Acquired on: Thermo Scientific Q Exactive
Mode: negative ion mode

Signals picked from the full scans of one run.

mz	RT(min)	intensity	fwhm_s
219.046	11.81	2.5e5	39
173.004	11.81	1.7e5	3
407.136	11.81	1.4e5	4
184.997	11.82	5.0e5	4
116.112	11.82	4.9e5	1
91.031	11.82	4.7e5	2
124.991	11.82	1.8e5	23
122.976	11.83	6.3e5	16
117.038	11.83	4.5e5	6
227.067	11.83	2.1e5	18
89.024	11.83	7.6e5	1
173.056	11.83	3.5e5	8
185.154	11.84	5.0e5	4
134.047	11.84	3.9e5	4
182.971	11.85	1.6e5	17
91.031	11.86	6.0e5	2
105.989	11.86	5.9e5	4
74.999	11.86	4.3e5	7
117.019	11.86	3.2e5	20
518.101	11.86	1.5e5	7
83.025	11.86	4.6e5	31
116.112	11.88	3.5e5	2
244.978	11.88	2.0e5	10
89.024	11.88	8.4e5	3
73.020	11.88	3.9e5	6
131.044	11.89	4.9e5	5
167.021	11.90	2.2e5	10
73.029	11.91	5.4e5	15
94.980	11.91	7.6e5	13
114.936	11.91	1.3e5	12
91.031	11.92	9.5e5	4
223.056	11.92	7.5e5	8
306.040	11.92	4.6e5	6
171.066	11.92	1.8e5	17
287.090	11.92	1.3e5	38
524.656	11.92	1.3e5	2
122.045	11.92	5.5e5	8
366.150	11.92	4.2e5	20
72.993	11.92	3.1e5	11
71.013	11.92	2.0e5	15
74.999	11.93	6.1e5	3
185.154	11.93	5.8e5	6
148.051	11.93	5.6e5	8
73.029	11.95	5.3e5	2
89.024	11.95	8.1e5	4
131.090	11.96	4.2e5	41
314.119	11.96	1.6e5	32
74.999	11.97	6.7e5	3
135.971	11.97	2.8e5	19
119.035	11.97	2.3e5	11
153.059	11.97	1.7e5	8
73.020	11.98	5.4e5	8
143.107	11.98	3.6e5	92
167.136	11.98	1.3e5	16
89.024	11.98	8.4e5	3
191.019	11.98	2.1e5	51
77.015	11.98	1.4e5	9
393.142	11.98	1.2e5	41
148.051	11.99	6.0e5	5
307.040	11.99	2.6e5	34
223.159	11.99	1.9e5	18
247.949	11.99	1.5e5	9
123.005	11.99	1.5e5	8
267.079	12.00	3.0e5	41
119.035	12.00	2.4e5	4
85.999	12.00	7.2e5	13
92.006	12.00	4.1e5	7
185.158	12.01	9.0e5	7
220.950	12.01	5.9e5	10
92.063	12.01	4.3e5	11
118.083	12.01	1.7e5	13
327.046	12.01	1.6e5	8
129.019	12.01	1.4e5	27
73.029	12.02	5.3e5	6
77.015	12.02	1.3e5	2
128.071	12.02	3.2e5	28
76.039	12.02	2.8e5	11
307.049	12.02	1.3e5	11
72.993	12.03	3.2e5	13
186.076	12.03	1.3e5	28
221.161	12.04	3.0e5	8
71.013	12.04	2.2e5	8
134.047	12.04	3.5e5	1
74.044	12.04	2.3e5	12
123.093	12.04	1.7e5	13
120.045	12.05	1.4e5	26
89.024	12.06	8.9e5	3
247.047	12.06	2.8e5	9
248.193	12.06	1.4e5	8
131.044	12.07	6.8e5	1
134.047	12.07	4.2e5	2
87.009	12.07	2.5e5	113
185.154	12.07	6.4e5	5
119.035	12.07	2.4e5	3
248.199	12.07	1.6e5	18
245.224	12.07	1.5e5	3
74.999	12.08	7.5e5	5
244.971	12.08	3.2e5	17
304.061	12.08	1.7e5	10
74.999	12.10	7.2e5	1
350.109	12.10	9.2e5	16
220.947	12.10	7.2e5	32
225.054	12.10	3.6e5	37
106.041	12.10	1.5e5	5
152.046	12.11	1.2e5	13
105.073	12.11	1.4e5	16
89.024	12.12	8.9e5	4
119.976	12.12	8.3e5	4
73.029	12.12	5.5e5	8
373.164	12.12	2.1e5	31
116.928	12.12	1.6e5	26
253.086	12.12	1.2e5	8
134.047	12.12	4.3e5	3
131.044	12.13	7.6e5	5
306.048	12.13	6.1e5	36
165.019	12.13	4.9e5	11
117.075	12.13	4.4e5	2
71.013	12.13	2.7e5	17
221.159	12.13	7.1e5	17
184.998	12.13	6.2e5	2
327.100	12.13	5.3e5	39
245.221	12.13	4.4e5	14
248.196	12.13	2.0e5	35
187.097	12.14	2.7e5	8
223.056	12.14	8.3e5	10
241.012	12.14	7.5e5	7
76.039	12.14	3.3e5	4
153.059	12.14	2.1e5	6
316.171	12.14	1.6e5	33
114.936	12.14	1.4e5	2
307.093	12.15	1.5e5	8
89.015	12.15	1.4e5	24
259.076	12.15	1.5e5	30
365.139	12.16	1.8e5	24
123.006	12.16	1.7e5	3
389.291	12.16	1.4e5	62
76.039	12.17	3.6e5	2
92.005	12.17	4.3e5	7
135.045	12.17	2.7e5	90
153.059	12.17	2.4e5	2
92.062	12.18	5.0e5	8
74.044	12.18	2.8e5	7
223.156	12.18	2.7e5	28
103.022	12.18	2.7e5	35
118.082	12.18	2.2e5	3
123.091	12.18	1.9e5	7
105.072	12.18	1.7e5	15
131.044	12.18	7.9e5	2
105.989	12.18	5.6e5	3
115.040	12.18	5.5e5	3
87.027	12.18	4.0e5	3
431.180	12.19	2.7e5	29
118.000	12.19	2.1e5	3
166.997	12.19	1.7e5	24
243.090	12.19	1.6e5	30
125.052	12.19	1.4e5	31
89.024	12.19	9.0e5	5
247.101	12.19	8.0e5	34
92.006	12.19	5.3e5	4
134.047	12.19	4.6e5	4
250.076	12.19	4.2e5	40
222.942	12.19	2.5e5	12
120.057	12.19	2.2e5	32
123.004	12.19	1.9e5	3
105.004	12.19	1.8e5	27
211.072	12.19	1.3e5	29
220.945	12.20	5.5e5	3
156.027	12.20	1.7e5	31
73.020	12.20	6.6e5	10
242.052	12.20	2.1e5	41
114.936	12.20	1.2e5	1
309.132	12.21	1.6e5	23
76.039	12.21	3.6e5	6
119.035	12.21	2.7e5	10
123.005	12.21	1.9e5	9
158.082	12.21	1.3e5	79
74.999	12.22	8.6e5	6
166.995	12.22	1.5e5	17
143.023	12.22	2.9e5	43
222.058	12.22	2.2e5	38
167.134	12.22	1.6e5	5
117.038	12.23	1.1e6	36
135.048	12.23	2.8e5	34
153.059	12.23	2.0e5	5
133.014	12.23	1.4e5	53
94.980	12.23	7.3e5	12
134.047	12.23	3.8e5	4
161.045	12.23	1.9e5	31
327.088	12.23	1.7e5	32
159.030	12.24	5.2e5	12
72.993	12.24	2.8e5	19
94.039	12.24	2.6e5	26
565.228	12.24	2.4e5	39
122.045	12.24	8.3e5	31
143.035	12.24	1.4e5	33
221.157	12.25	7.0e5	15
220.950	12.25	5.4e5	7
87.027	12.25	5.0e5	5
244.977	12.25	3.3e5	10
248.199	12.25	1.6e5	7
231.081	12.25	7.1e5	33
239.077	12.25	5.3e5	34
102.046	12.25	2.2e5	34
290.088	12.25	1.8e5	8
131.044	12.26	7.8e5	4
92.063	12.26	4.7e5	4
131.035	12.26	2.8e5	16
74.044	12.26	2.7e5	4
223.158	12.26	2.2e5	5
148.051	12.26	8.0e5	17
221.161	12.26	5.4e5	5
186.080	12.26	2.5e5	31
89.024	12.27	9.3e5	4
94.980	12.27	7.0e5	1
73.020	12.27	6.6e5	3
92.006	12.27	4.8e5	6
74.003	12.27	2.6e5	4
110.045	12.27	1.7e5	27
183.069	12.27	8.7e5	36
87.027	12.27	4.6e5	1
244.971	12.27	2.9e5	6
88.039	12.27	1.2e5	9
153.059	12.28	1.9e5	4
221.154	12.29	3.8e5	7
165.040	12.29	2.9e5	24
77.015	12.29	1.9e5	19
183.013	12.29	1.6e5	14
121.032	12.29	1.2e5	22
117.033	12.29	2.0e5	30
183.060	12.30	3.0e5	33
119.035	12.30	2.6e5	4
113.024	12.30	2.5e5	39
219.037	12.30	1.8e5	33
152.046	12.30	1.6e5	17
128.035	12.30	6.8e5	8
249.068	12.30	1.2e5	19
74.999	12.31	7.6e5	3
148.051	12.31	7.5e5	3
104.034	12.31	7.2e5	35
87.027	12.32	4.5e5	8
135.030	12.32	3.4e5	19
89.024	12.32	9.0e5	2
105.989	12.32	6.1e5	8
169.070	12.32	1.7e5	32
134.047	12.33	4.6e5	4
222.945	12.33	2.1e5	7
114.936	12.33	1.3e5	9
243.081	12.34	1.8e5	33
167.135	12.34	1.6e5	11
74.044	12.34	2.6e5	9
104.062	12.34	1.7e5	33
89.024	12.35	8.4e5	2
131.044	12.35	7.6e5	10
92.062	12.35	4.2e5	5
146.966	12.35	3.5e5	14
227.086	12.35	2.7e5	44
212.068	12.35	2.6e5	37
223.155	12.35	1.8e5	9
228.081	12.36	3.8e5	22
247.949	12.36	1.6e5	11
173.082	12.36	1.3e5	10
248.194	12.36	1.7e5	9
92.063	12.37	3.7e5	3
156.027	12.37	1.4e5	12
105.073	12.37	1.3e5	3
108.029	12.37	1.3e5	20
73.029	12.37	5.2e5	8
125.018	12.37	4.4e5	8
83.025	12.37	3.8e5	4
414.164	12.37	1.6e5	16
265.083	12.38	9.2e5	8
153.059	12.38	1.5e5	5
89.024	12.39	8.1e5	2
76.039	12.39	3.1e5	7
148.051	12.41	5.7e5	2
73.020	12.41	4.1e5	6
89.024	12.41	8.0e5	6
74.999	12.41	5.4e5	2
125.018	12.42	4.1e5	3
184.994	12.42	1.0e6	11
220.947	12.42	4.9e5	5
221.161	12.42	3.8e5	7
244.974	12.42	2.7e5	5
92.063	12.42	2.0e5	3
245.223	12.42	1.8e5	5
114.056	12.43	2.8e5	39
94.030	12.44	6.4e5	11
102.056	12.44	3.5e5	21
98.007	12.44	2.3e5	21
152.046	12.44	1.5e5	10
221.156	12.44	3.9e5	4
77.015	12.45	1.5e5	16
184.997	12.45	5.3e5	3
83.025	12.45	4.6e5	4
125.018	12.45	4.4e5	14
87.027	12.45	2.6e5	6
92.007	12.45	1.9e5	2
244.977	12.45	1.8e5	2
200.020	12.47	7.3e5	8
134.047	12.48	4.1e5	3
220.950	12.48	2.1e5	3
112.040	12.48	2.0e5	8
207.051	12.49	3.8e5	9
376.066	12.49	1.9e5	9
156.030	12.49	1.7e5	8
131.090	12.50	3.4e5	100
135.045	12.50	2.3e5	103
220.950	12.51	2.0e5	2
184.997	12.52	3.4e5	1
116.972	12.52	3.0e5	58
221.159	12.52	2.0e5	1
184.994	12.54	2.7e5	2
92.928	12.54	1.7e5	18
209.949	12.55	1.6e5	16
184.997	12.55	2.3e5	2
362.102	12.55	1.7e5	8
220.950	12.55	1.3e5	2
336.060	12.55	1.2e5	9
253.086	12.56	1.7e5	7
119.947	12.60	3.3e5	16
224.023	12.61	3.7e5	10
115.076	12.63	2.8e5	56
102.056	12.65	5.2e5	20
261.067	12.65	1.9e5	17
184.997	12.65	1.2e5	3
246.056	12.66	1.2e5	17
259.130	12.69	3.4e5	15
152.986	12.71	1.3e5	10
241.012	12.72	1.2e5	8
304.061	12.74	2.6e5	12
101.061	12.76	3.0e5	2
330.021	12.76	3.1e5	9
327.046	12.76	1.7e5	9
303.002	12.76	1.5e5	11
491.093	12.76	1.3e5	5
513.075	12.76	1.2e5	6
229.992	12.79	3.7e5	10
253.086	12.79	3.1e5	8
76.970	12.80	1.3e5	51
166.996	12.81	1.8e5	12
320.073	12.82	1.4e5	9
94.980	12.82	9.9e5	81
145.071	12.83	1.7e5	3
265.083	12.85	8.1e5	9
269.002	12.85	3.5e5	8
101.061	12.86	2.9e5	23
290.088	12.86	1.8e5	8
144.957	12.86	1.2e5	2
159.030	12.87	6.5e5	11
235.953	12.89	5.6e5	35
197.808	12.94	3.6e5	2
195.811	12.94	2.9e5	2
208.934	12.94	2.4e5	7
162.839	12.94	2.3e5	2
160.842	12.94	2.2e5	2
199.805	12.94	1.8e5	2
92.928	12.94	1.8e5	3
94.925	12.94	1.4e5	3
173.004	12.94	1.2e5	14
309.040	12.96	2.6e5	8
376.066	12.96	2.6e5	7
254.015	12.97	1.4e5	54
99.006	12.99	2.5e5	65
362.103	12.99	1.6e5	8
134.894	13.01	1.1e6	57
348.087	13.01	7.9e5	7
136.891	13.01	3.2e5	60
250.981	13.01	2.2e5	17
96.969	13.01	1.9e5	59
94.925	13.01	1.3e5	5
224.023	13.07	4.2e5	9
124.007	13.07	2.4e5	23
172.958	13.07	1.4e5	59
190.015	13.07	1.3e5	21
278.000	13.10	6.0e5	50
253.086	13.10	4.5e5	9
320.047	13.10	2.9e5	37
112.985	13.10	1.2e5	76
152.986	13.14	1.6e5	9
236.953	13.14	1.2e5	52
229.991	13.17	5.9e5	10
145.069	13.17	4.2e5	7
166.996	13.17	2.1e5	9
227.937	13.17	1.6e5	9
269.002	13.19	2.8e5	8
125.900	13.19	1.5e5	49
78.035	13.19	1.2e5	7
145.071	13.22	3.1e5	5
144.959	13.22	2.6e5	12
277.050	13.22	2.4e5	9
151.018	13.22	1.8e5	17
159.066	13.22	1.6e5	14
249.052	13.25	2.9e5	9
153.981	13.25	2.5e5	9
192.990	13.25	1.5e5	21
122.975	13.25	1.4e5	30
165.040	13.27	2.1e5	28
245.114	13.27	1.5e5	16
139.984	13.27	1.2e5	9
119.976	13.30	4.9e5	26
